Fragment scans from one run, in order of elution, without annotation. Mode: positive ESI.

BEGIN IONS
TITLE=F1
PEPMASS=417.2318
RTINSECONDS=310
81.0199 20
95.0384 24
98.9397 30
107.0417 6
109.0582 14
121.0605 9
123.0765 9
135.0790 8
137.0965 7
147.0804 7
154.9761 100
163.1150 9
245.2056 12
263.2155 34
END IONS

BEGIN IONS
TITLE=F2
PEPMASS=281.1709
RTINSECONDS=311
91.0069 18
105.0268 45
109.0577 11
119.0445 34
121.0241 10
131.0107 28
133.0267 36
145.0655 9
147.0445 20
147.0812 100
148.0854 14
173.0640 41
225.1004 8
281.1717 32
END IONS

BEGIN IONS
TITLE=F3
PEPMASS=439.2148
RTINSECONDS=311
95.9968 4
110.0285 4
135.0793 4
160.0410 5
176.9612 39
195.0589 9
199.1147 4
307.0511 4
339.2758 6
340.2765 7
436.2464 5
437.1962 37
439.2149 100
END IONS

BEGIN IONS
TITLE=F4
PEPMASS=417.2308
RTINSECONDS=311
81.0201 12
93.0232 8
95.0401 13
98.9396 55
109.0592 20
123.0785 12
137.0983 11
154.9772 100
175.1172 17
195.0588 17
245.2043 16
263.2151 39
264.2238 12
415.2187 13
END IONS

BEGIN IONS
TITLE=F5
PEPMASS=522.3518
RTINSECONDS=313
86.0474 3
104.0626 20
124.9600 4
184.0429 100
185.0491 5
195.0585 5
258.0910 3
339.2763 4
437.1923 2
462.2090 3
504.3418 4
519.3192 2
520.2528 2
522.3518 18
END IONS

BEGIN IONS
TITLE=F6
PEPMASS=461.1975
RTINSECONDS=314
95.9975 2
124.8969 3
134.9640 4
151.0394 2
160.0434 25
161.0456 4
195.0608 6
339.2708 9
459.1802 2
459.2377 4
459.3213 4
461.1977 100
END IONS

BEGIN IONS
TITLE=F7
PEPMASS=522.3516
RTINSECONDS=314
86.0482 5
104.0628 16
124.9596 9
134.9636 2
184.0436 100
185.0442 6
195.0582 6
339.2768 4
437.1974 6
463.2200 2
504.3395 4
519.2535 4
520.3329 2
522.3536 13
END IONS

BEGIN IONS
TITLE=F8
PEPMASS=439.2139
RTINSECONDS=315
95.0031 4
98.9388 10
121.0600 5
124.8986 7
154.9747 11
176.9604 19
195.0582 9
198.9679 5
281.1185 5
339.2745 14
340.2812 5
437.1972 100
439.2144 62
END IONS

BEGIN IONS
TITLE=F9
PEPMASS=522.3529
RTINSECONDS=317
86.0488 3
104.0634 24
124.9605 3
184.0439 100
185.0460 7
195.0574 11
228.0730 3
339.2759 5
437.1947 18
438.1960 11
463.2087 3
519.2592 9
520.2599 8
522.3517 13
END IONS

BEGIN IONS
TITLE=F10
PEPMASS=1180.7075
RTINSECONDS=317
184.0463 2
195.0588 3
456.2571 2
461.2065 3
576.3717 2
583.3538 2
920.8396 2
1178.6903 2
1180.7084 100
END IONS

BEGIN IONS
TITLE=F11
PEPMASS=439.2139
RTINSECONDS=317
124.8975 6
138.0237 5
139.0333 4
176.9616 18
192.0659 4
195.0587 14
196.0609 6
239.0695 5
306.2635 7
339.2735 7
436.2994 4
437.1953 100
439.2147 33
END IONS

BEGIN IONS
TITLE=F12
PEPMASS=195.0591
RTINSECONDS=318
68.9921 2
83.0114 6
108.9964 4
110.0285 23
111.0127 1
111.0309 1
123.0024 13
138.0288 100
139.0314 6
195.0591 29
END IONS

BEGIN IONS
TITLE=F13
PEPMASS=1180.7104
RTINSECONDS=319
163.0025 3
195.0610 3
295.1853 3
394.2620 3
406.0907 3
437.1991 4
461.1983 4
523.3458 4
547.3500 3
570.3422 3
1177.7227 3
1180.7091 100
END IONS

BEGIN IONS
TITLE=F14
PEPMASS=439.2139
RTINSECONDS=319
95.9980 6
104.9480 4
124.8972 3
134.9653 4
176.9636 12
195.0591 7
309.1447 3
339.2771 6
357.1244 3
437.1959 100
439.2137 37
END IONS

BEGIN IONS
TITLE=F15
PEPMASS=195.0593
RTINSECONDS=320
68.9923 1
83.0115 6
108.9967 4
110.0285 24
111.0124 1
111.0318 1
123.0025 13
138.0288 100
139.0311 5
195.0592 26
END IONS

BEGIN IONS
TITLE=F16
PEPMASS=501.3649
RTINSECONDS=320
159.0399 2
160.0421 100
161.0460 13
175.0558 5
176.0416 2
177.0706 2
195.0601 2
324.2740 2
438.3296 5
465.3407 3
466.3320 2
483.3524 17
484.3546 5
485.3574 2
END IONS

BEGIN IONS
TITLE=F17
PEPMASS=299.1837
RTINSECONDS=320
105.0245 33
107.0428 31
119.0445 49
145.0647 100
147.0796 18
159.0830 18
163.0795 26
169.0688 55
183.0866 22
191.0781 60
197.1051 19
225.1391 93
253.1724 33
299.1847 55
END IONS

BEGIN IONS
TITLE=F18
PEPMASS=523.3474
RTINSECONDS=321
86.0492 2
104.0618 4
124.9602 7
184.0435 100
185.0483 9
186.9655 2
195.0571 3
437.1987 8
438.2024 11
520.2578 5
521.1522 2
521.2680 3
521.3086 2
523.3482 35
END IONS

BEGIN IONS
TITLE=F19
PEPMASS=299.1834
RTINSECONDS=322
105.0255 43
107.0417 26
119.0441 57
131.0457 17
145.0654 100
146.0675 18
157.0665 23
169.0696 65
183.0859 18
191.0774 28
197.1053 36
225.1389 85
253.1734 28
299.1829 39
END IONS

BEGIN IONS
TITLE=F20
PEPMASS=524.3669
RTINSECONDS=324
86.0483 4
104.0633 19
124.9585 4
184.0434 100
185.0470 5
195.0605 2
258.0911 2
341.2898 3
437.1950 3
438.1989 1
447.2904 1
506.3575 3
521.2726 2
524.3679 17
END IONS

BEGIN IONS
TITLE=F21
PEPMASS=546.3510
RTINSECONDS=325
86.0472 6
104.0625 31
146.9464 17
174.0185 3
184.0420 3
195.0590 8
341.2919 15
342.2918 3
443.2444 3
461.2011 3
487.2751 100
488.2775 23
489.2774 4
546.3512 18
END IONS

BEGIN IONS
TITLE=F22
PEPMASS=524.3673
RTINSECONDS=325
86.0490 5
104.0626 25
105.0671 2
124.9602 5
184.0431 100
185.0454 5
195.0597 2
258.0867 3
341.2913 3
342.2976 1
437.1993 2
506.3573 3
507.3580 2
524.3674 20
END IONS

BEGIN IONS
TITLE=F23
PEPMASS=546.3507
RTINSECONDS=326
86.0497 5
104.0630 23
146.9467 16
162.0209 6
174.0238 12
184.0439 5
191.0510 5
195.0576 10
341.2910 24
463.2132 12
487.2741 100
488.2790 24
544.2311 4
546.3508 13
END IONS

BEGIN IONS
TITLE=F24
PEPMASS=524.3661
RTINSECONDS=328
104.0633 18
124.9609 7
134.9640 4
160.0413 3
184.0429 100
185.0429 3
195.0577 5
341.2888 4
437.1949 5
506.3554 4
521.2640 7
521.3237 4
522.3211 3
524.3614 20
END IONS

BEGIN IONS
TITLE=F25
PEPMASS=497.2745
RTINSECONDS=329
134.9630 4
145.0271 4
156.9536 4
160.0431 4
162.0235 4
184.0427 8
195.0560 12
226.0956 4
410.2517 4
441.2117 25
442.2087 7
495.2976 8
495.3461 5
497.2733 100
END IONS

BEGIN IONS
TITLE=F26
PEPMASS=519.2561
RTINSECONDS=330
104.9463 1
160.0424 6
160.9857 1
161.0451 4
184.0439 5
363.1584 1
437.1945 4
438.2035 2
459.2431 1
475.2031 1
498.3702 1
517.3669 11
517.4303 1
519.2580 100
END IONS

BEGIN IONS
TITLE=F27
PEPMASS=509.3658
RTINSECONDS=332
120.9470 3
160.0407 5
173.0662 3
195.0578 44
196.0595 6
223.0780 3
242.1004 3
339.2679 5
507.1877 3
507.2722 3
507.3503 20
509.3670 100
END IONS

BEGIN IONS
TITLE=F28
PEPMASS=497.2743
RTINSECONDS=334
160.0392 2
184.0439 3
191.0517 2
195.0585 6
211.1151 2
235.0333 2
385.1384 5
437.1903 3
441.2097 28
442.2112 8
443.2186 2
494.3147 3
495.3347 3
497.2756 100
END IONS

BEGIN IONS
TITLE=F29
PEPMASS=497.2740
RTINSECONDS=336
95.9990 4
104.9489 5
134.9638 4
160.0393 4
184.0427 9
186.9657 5
195.0596 15
207.0694 4
441.2078 12
442.2088 7
494.3197 4
497.2741 100
END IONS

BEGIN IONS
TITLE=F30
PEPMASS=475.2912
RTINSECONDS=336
104.9503 6
177.0700 4
195.0596 9
196.0631 8
251.0248 76
252.0267 9
307.0923 100
308.0963 21
363.1606 67
364.1687 10
365.1710 7
419.2254 12
441.1909 4
473.3358 44
END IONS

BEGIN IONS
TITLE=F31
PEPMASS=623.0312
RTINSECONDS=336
195.0577 10
331.9386 9
351.9472 5
393.9604 12
413.9654 8
415.9629 13
455.9812 14
457.9714 6
475.9861 17
477.9850 31
540.0018 89
541.0061 6
558.0123 28
623.0332 100
END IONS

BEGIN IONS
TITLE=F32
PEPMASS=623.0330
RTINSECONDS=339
195.0586 20
289.9261 11
331.9375 11
393.9587 11
413.9679 14
455.9832 12
475.9881 14
477.9833 39
540.0034 97
558.0131 32
619.4400 29
620.4416 47
621.4464 18
623.0317 100
END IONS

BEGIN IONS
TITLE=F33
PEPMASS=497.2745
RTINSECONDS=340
134.9670 10
140.0314 10
160.0422 46
160.9879 7
184.0438 28
186.9628 6
195.0592 29
239.0464 5
329.1575 6
413.2235 7
441.2080 27
442.2073 6
495.3351 11
497.2758 100
END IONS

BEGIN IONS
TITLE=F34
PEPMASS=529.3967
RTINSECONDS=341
133.0474 15
160.0424 100
161.0451 8
175.0018 5
176.0370 5
176.9815 12
195.0582 18
327.1852 8
377.2530 7
493.3718 8
511.3867 13
512.3828 7
513.4058 5
527.3254 5
END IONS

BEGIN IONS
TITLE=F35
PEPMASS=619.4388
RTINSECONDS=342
104.9485 13
186.9655 15
195.0589 65
268.9758 11
393.9580 21
413.9677 12
415.9628 11
455.9782 18
457.9812 10
475.9897 15
477.9821 30
540.0015 100
558.0127 31
619.4398 100
END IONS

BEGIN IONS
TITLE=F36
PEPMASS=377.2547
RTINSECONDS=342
130.9612 8
134.9655 16
145.0270 6
148.9746 5
160.9868 13
195.0588 12
318.2229 5
337.1868 5
360.0822 5
375.1414 5
375.1640 6
377.2541 100
END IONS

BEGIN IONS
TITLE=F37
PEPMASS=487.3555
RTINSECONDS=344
104.9476 1
134.9639 3
138.0311 1
160.0420 26
160.9805 1
161.0463 5
195.0587 3
205.0300 1
305.1401 2
323.1785 3
324.1873 2
485.2483 1
485.3146 1
487.3551 100
END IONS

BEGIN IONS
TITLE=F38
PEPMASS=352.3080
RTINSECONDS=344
67.0011 7
72.0291 34
81.0209 19
90.0437 31
93.0241 8
95.0393 20
104.9484 40
107.0413 7
109.0579 12
123.0748 8
186.9662 12
307.2462 100
308.2508 26
352.3069 39
END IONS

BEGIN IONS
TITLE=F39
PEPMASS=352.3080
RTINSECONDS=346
67.0010 8
72.0289 50
79.0033 6
81.0203 22
90.0438 42
95.0393 22
104.9485 32
107.0417 5
109.0575 12
186.9659 6
195.0593 6
307.2464 100
308.2491 20
352.3091 34
END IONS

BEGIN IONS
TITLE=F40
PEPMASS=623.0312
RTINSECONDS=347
195.0583 31
393.9608 20
413.9669 11
415.9646 10
455.9812 10
457.9754 5
475.9872 9
477.9816 27
540.0016 85
541.0070 9
558.0084 23
619.4374 6
620.4432 11
623.0315 100
END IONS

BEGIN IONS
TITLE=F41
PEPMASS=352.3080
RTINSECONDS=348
72.0286 45
81.0200 8
90.0438 44
93.0238 10
95.0388 20
104.9479 52
107.0424 8
109.0584 15
121.0579 9
186.9662 13
195.0600 7
307.2467 100
308.2492 20
352.3091 42
END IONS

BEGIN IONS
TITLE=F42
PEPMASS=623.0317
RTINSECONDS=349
195.0583 18
291.9178 7
331.9419 6
351.9470 9
393.9608 15
413.9671 10
415.9621 11
455.9786 13
475.9849 22
477.9822 33
537.3995 8
540.0017 83
558.0153 25
623.0320 100
END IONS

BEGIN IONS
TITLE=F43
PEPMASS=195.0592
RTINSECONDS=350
68.9919 2
80.9952 1
83.0112 8
108.9966 4
110.0283 26
111.0126 1
123.0023 14
124.0052 1
138.0286 100
139.0315 6
195.0591 29
END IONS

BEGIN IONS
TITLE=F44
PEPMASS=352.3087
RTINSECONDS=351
67.0018 8
72.0283 43
81.0201 20
90.0441 22
93.0231 9
95.0404 22
104.9478 100
109.0577 9
121.0618 10
186.9660 30
307.2464 98
308.2491 14
350.2718 9
352.3083 37
END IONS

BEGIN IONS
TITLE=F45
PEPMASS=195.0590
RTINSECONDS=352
68.9914 1
83.0111 6
108.9965 3
110.0283 23
111.0122 1
111.0311 1
123.0022 13
124.0057 1
138.0289 100
139.0316 6
195.0592 27
END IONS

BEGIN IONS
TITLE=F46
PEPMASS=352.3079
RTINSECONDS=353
72.0294 20
81.0220 11
90.0440 20
95.0389 20
104.9485 100
109.0631 8
133.0637 7
138.0265 6
186.9656 35
195.0571 8
307.2473 59
308.2471 19
350.2698 12
352.3046 24
END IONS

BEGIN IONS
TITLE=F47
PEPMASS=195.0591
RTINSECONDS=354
68.9915 1
83.0113 6
108.9963 4
110.0287 24
111.0127 1
111.0304 1
123.0023 12
138.0287 100
139.0317 5
195.0590 28
END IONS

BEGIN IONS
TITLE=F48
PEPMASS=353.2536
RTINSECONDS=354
72.0288 20
81.0203 13
90.0443 14
95.0392 19
104.9478 100
133.0611 5
135.0030 5
160.9839 6
163.0046 6
186.9659 36
195.0590 11
307.2470 58
308.2525 24
353.2532 9
END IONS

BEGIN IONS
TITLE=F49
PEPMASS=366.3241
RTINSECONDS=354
81.0204 7
93.0229 3
95.0391 7
107.0423 2
109.0576 4
120.9456 2
121.0595 2
123.0766 3
128.0674 2
133.0626 2
307.2462 100
308.2503 16
309.2546 3
366.3248 14
END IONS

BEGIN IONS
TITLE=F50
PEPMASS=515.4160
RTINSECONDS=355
104.9493 9
148.0387 2
160.0418 100
161.0452 12
177.0728 4
186.9653 7
195.0582 1
255.0997 1
283.2453 1
353.2507 2
498.3993 4
513.3430 1
513.3950 1
515.4149 3
END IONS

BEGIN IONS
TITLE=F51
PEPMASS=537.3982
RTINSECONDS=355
120.9472 5
133.0507 4
134.9637 5
195.0604 13
196.0645 5
325.1976 4
329.0754 6
363.1595 5
497.2752 12
498.2797 6
534.3049 5
534.3809 5
535.3852 33
537.3977 100
END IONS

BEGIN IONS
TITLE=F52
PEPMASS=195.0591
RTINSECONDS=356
68.9915 2
83.0116 7
108.9965 4
110.0284 24
111.0135 1
123.0024 14
124.0055 1
138.0288 100
139.0319 6
195.0594 29
END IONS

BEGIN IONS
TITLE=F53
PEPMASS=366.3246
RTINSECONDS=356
67.0010 2
81.0205 8
83.0363 2
95.0396 11
109.0585 4
119.0442 2
120.9456 2
121.0625 1
123.0757 2
135.0833 2
149.0980 2
307.2470 100
308.2489 20
366.3275 14
END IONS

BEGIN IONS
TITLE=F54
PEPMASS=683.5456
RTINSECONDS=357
132.9490 1
134.9627 1
195.0572 7
325.1962 12
326.1951 2
350.2559 1
353.2533 100
354.2572 23
355.2591 3
383.2056 7
384.2101 2
519.2606 3
680.3911 1
681.4799 4
END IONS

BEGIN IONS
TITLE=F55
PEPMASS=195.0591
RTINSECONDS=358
68.9916 1
83.0113 6
108.9964 4
110.0283 25
111.0124 1
111.0313 1
123.0026 13
138.0287 100
139.0316 5
195.0590 28
END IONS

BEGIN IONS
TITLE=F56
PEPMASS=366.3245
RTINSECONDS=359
81.0199 6
83.0377 3
93.0232 3
95.0394 9
107.0414 3
109.0575 3
121.0580 2
123.0753 2
163.0779 2
195.0603 4
307.2472 100
308.2482 20
309.2557 3
366.3245 13
END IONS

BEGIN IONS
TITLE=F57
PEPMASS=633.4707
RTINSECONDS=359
195.0572 3
304.2427 8
305.2487 1
319.2075 5
325.1943 1
337.2206 19
338.2217 4
353.2527 23
354.2562 6
379.2702 5
630.4473 2
631.3964 8
631.4504 5
633.4702 100
END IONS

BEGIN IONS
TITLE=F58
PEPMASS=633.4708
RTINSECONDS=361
184.8586 4
195.0599 13
254.0936 3
319.2101 4
325.1982 7
337.2209 13
338.2236 4
353.2509 6
379.2730 5
630.3636 3
630.4143 4
631.3967 8
631.4425 6
633.4676 100
END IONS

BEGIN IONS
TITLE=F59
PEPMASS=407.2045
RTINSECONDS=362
104.9482 9
160.9870 16
162.9637 2
184.8592 4
195.0602 9
323.1491 2
325.1965 100
326.1999 26
327.2089 2
404.3647 2
405.1688 2
END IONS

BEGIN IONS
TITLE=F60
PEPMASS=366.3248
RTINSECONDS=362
81.0213 7
83.0338 3
93.0204 3
95.0397 10
107.0403 5
109.0565 4
120.9469 5
123.0011 4
137.0960 3
282.2561 4
296.2761 3
307.2467 100
308.2495 21
366.3278 6
END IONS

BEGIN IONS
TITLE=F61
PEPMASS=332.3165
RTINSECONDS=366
91.0069 63
92.0109 4
149.0219 4
184.8568 7
240.2452 100
241.2493 20
284.2481 3
332.3165 66
END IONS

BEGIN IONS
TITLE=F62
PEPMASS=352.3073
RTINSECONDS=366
72.0283 15
81.0201 9
90.0430 9
95.0388 7
96.0002 5
104.9482 100
107.9244 5
120.9464 5
184.8589 6
186.9656 36
195.0608 15
307.2456 36
308.2473 10
352.3111 14
END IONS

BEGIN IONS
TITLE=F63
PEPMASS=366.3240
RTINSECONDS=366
93.0220 6
95.0393 10
98.9988 6
109.0587 5
118.9331 5
120.9469 8
195.0609 8
307.2461 100
308.2509 27
309.2605 9
366.3238 15
END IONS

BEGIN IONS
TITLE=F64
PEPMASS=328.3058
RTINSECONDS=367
72.0291 13
81.0199 1
85.0525 2
90.0443 14
91.0068 5
95.0416 2
104.9478 1
184.8607 5
240.2466 3
283.2445 100
284.2489 18
285.2666 2
310.2969 2
328.3081 14
END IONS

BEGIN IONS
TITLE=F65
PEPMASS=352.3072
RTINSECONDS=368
72.0280 17
81.0190 7
90.0413 8
95.0392 17
104.9484 100
138.0304 9
184.8553 7
186.9646 14
195.0611 19
268.9761 7
307.2471 56
308.2528 8
350.2673 6
352.3033 7
END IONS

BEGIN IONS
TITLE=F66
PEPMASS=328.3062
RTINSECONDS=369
72.0286 11
85.0511 1
90.0442 11
91.0079 1
95.0393 1
184.8584 2
240.2442 2
283.2446 100
284.2480 17
285.2488 3
328.3063 13
END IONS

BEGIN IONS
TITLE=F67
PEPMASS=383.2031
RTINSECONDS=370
104.9471 15
134.9648 12
184.8595 16
195.0583 16
301.1944 100
302.1983 21
328.3098 7
380.2645 6
381.2151 8
END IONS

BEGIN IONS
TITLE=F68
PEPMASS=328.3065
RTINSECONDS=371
72.0285 16
85.0533 1
90.0444 12
91.0079 1
95.0397 2
184.8592 1
240.2434 1
283.2446 100
284.2472 18
285.2500 2
328.3083 11
END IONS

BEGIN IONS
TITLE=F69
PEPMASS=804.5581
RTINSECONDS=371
86.0485 14
146.9460 100
164.9590 6
195.0604 8
465.2311 6
599.5047 34
600.5062 12
621.4875 88
622.4889 36
623.4891 10
745.4838 62
746.4872 27
747.4908 6
804.5597 79
END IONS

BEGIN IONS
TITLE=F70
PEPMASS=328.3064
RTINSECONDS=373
71.0344 1
72.0285 12
85.0525 1
90.0443 15
91.0084 1
95.0402 2
97.0559 1
184.8571 2
283.2447 100
284.2487 19
285.2519 3
328.3055 12
END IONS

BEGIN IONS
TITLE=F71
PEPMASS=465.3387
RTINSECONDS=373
134.9651 7
160.0423 7
184.8591 10
195.0623 7
301.1932 13
327.2131 4
385.2227 14
386.2189 3
422.3356 3
450.3307 4
462.3544 3
463.3065 3
463.3429 3
465.3391 100
END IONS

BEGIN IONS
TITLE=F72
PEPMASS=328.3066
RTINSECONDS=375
72.0294 17
85.0524 2
90.0439 13
95.0382 2
184.8590 4
283.2447 100
284.2477 19
285.2541 1
328.3075 11
END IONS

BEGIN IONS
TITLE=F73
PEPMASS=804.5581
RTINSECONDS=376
86.0484 14
146.9455 92
195.0594 29
263.2135 7
465.2290 10
599.4999 30
600.5038 12
621.4851 78
622.4923 27
623.4920 8
745.4833 68
746.4864 33
747.4854 14
804.5591 100
END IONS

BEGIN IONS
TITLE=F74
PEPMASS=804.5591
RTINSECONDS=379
86.0483 6
146.9450 87
164.9607 9
195.0587 25
196.0603 7
599.5045 32
600.5131 10
621.4855 85
622.4889 36
623.4958 10
745.4833 69
746.4836 34
747.4905 9
804.5590 100
END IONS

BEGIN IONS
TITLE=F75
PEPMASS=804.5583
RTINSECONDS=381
86.0491 11
146.9455 100
164.9601 8
195.0592 31
263.2171 8
599.5026 26
600.5048 18
621.4854 87
622.4871 36
623.4996 8
745.4842 71
746.4854 39
747.4852 9
804.5586 95
END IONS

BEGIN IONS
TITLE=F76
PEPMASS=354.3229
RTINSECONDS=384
69.0188 5
72.0286 23
90.0425 6
97.0548 5
104.9475 11
184.8577 9
195.0602 25
196.0606 4
221.0896 4
309.2622 100
310.2607 14
313.1949 4
352.2067 3
354.3230 17
END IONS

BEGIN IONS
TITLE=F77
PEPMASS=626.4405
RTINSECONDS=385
147.0795 3
160.0418 5
184.8580 4
195.0601 5
306.1654 3
308.1815 3
541.0054 4
580.4346 79
581.4379 33
582.4380 7
623.0314 35
623.3932 4
624.0342 8
626.4400 100
END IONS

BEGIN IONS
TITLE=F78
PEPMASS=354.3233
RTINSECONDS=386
72.0293 13
81.0230 3
90.0435 12
95.0388 3
95.9985 9
97.0577 4
104.9491 3
138.0280 5
184.8590 8
195.0579 20
309.2617 100
310.2650 22
311.2746 5
354.3218 19
END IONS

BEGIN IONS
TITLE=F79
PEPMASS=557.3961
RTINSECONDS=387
115.0089 2
145.0285 100
146.0337 9
171.0456 2
175.0055 2
184.8590 3
195.0597 11
196.0617 5
197.0683 2
228.9564 2
249.0997 2
277.1420 6
278.1411 3
557.3953 3
END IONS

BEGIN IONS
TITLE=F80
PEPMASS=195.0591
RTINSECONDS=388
83.0110 5
108.9962 4
110.0283 22
111.0123 1
123.0022 14
138.0289 100
139.0310 6
195.0592 26
END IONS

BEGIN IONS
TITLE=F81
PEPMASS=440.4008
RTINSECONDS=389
102.0464 8
123.0761 7
156.9533 6
163.0351 8
184.8573 21
195.0598 8
283.2444 69
284.2439 24
300.2692 6
301.2765 6
307.2487 7
340.3076 100
341.3098 25
440.4031 45
END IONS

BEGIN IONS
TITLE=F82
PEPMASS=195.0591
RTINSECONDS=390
68.9917 1
83.0113 6
108.9968 4
110.0283 24
111.0115 1
111.0325 1
123.0025 13
138.0287 100
139.0317 6
195.0591 29
END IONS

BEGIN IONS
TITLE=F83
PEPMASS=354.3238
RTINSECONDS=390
72.0303 19
90.0453 20
95.9988 16
104.9478 11
107.0426 6
116.0625 5
138.0303 6
184.8595 7
195.0616 18
283.2453 7
309.2630 100
310.2683 28
311.2678 5
354.3249 30
END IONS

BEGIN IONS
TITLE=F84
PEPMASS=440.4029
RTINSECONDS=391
102.0468 15
165.0520 6
184.8592 20
195.0602 14
237.0846 8
283.2440 63
284.2568 7
300.2733 27
340.3073 100
341.3087 26
342.3111 5
348.3163 7
384.3304 8
440.4001 26
END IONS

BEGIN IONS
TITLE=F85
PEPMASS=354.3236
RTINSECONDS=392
72.0292 10
90.0437 21
95.9991 9
97.0550 7
98.0514 12
116.0627 8
184.8573 12
195.0606 15
283.2470 14
309.2628 100
310.2695 18
310.2896 17
311.2951 7
354.3260 35
END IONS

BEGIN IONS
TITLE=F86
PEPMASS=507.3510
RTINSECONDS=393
184.8575 3
193.0532 3
195.0594 18
505.2997 3
505.3492 8
507.3511 100
END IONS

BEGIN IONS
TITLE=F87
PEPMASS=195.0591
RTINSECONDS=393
68.9922 1
83.0114 9
108.9961 3
110.0282 23
111.0137 1
123.0021 13
138.0286 100
139.0317 6
195.0592 27
END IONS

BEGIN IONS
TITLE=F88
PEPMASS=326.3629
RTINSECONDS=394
72.0282 2
81.0203 1
85.0522 1
90.0447 1
123.0019 1
160.9836 1
184.1743 2
184.8575 2
185.1810 1
186.1918 19
187.1955 2
256.2408 1
283.2445 13
326.3633 100
END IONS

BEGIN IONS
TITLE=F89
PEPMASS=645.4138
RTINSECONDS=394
172.0979 1
176.0412 1
195.0590 1
337.0929 1
493.3774 1
642.4228 2
642.9260 1
643.4389 1
645.4133 100
END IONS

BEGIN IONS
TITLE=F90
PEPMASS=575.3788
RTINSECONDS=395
110.0165 6
121.0601 6
131.0089 8
147.0801 10
173.0633 6
281.1741 16
329.2274 6
493.3716 100
494.3765 33
495.3840 8
515.3539 36
516.3563 15
573.4089 12
575.3736 8
END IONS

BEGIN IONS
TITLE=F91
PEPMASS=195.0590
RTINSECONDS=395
68.9921 1
83.0112 6
108.9961 3
110.0283 22
111.0124 2
123.0023 13
138.0288 100
139.0317 6
195.0590 27
END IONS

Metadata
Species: Paenibacillus peoriae
Mass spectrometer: impact HD
Study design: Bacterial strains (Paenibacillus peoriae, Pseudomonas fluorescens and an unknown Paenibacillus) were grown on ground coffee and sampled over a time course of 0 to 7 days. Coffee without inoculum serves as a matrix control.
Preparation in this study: Extraction with 50% methanol-water; UPLC with Kinetex 1.7 um C18 column (50x2.1 mm); Bruker Maxis Impact Q-TOF, ESI positive mode, MS/MS.
Run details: time: day 2; extract: 50% methanol in water; material: ground coffee culture extract
Project: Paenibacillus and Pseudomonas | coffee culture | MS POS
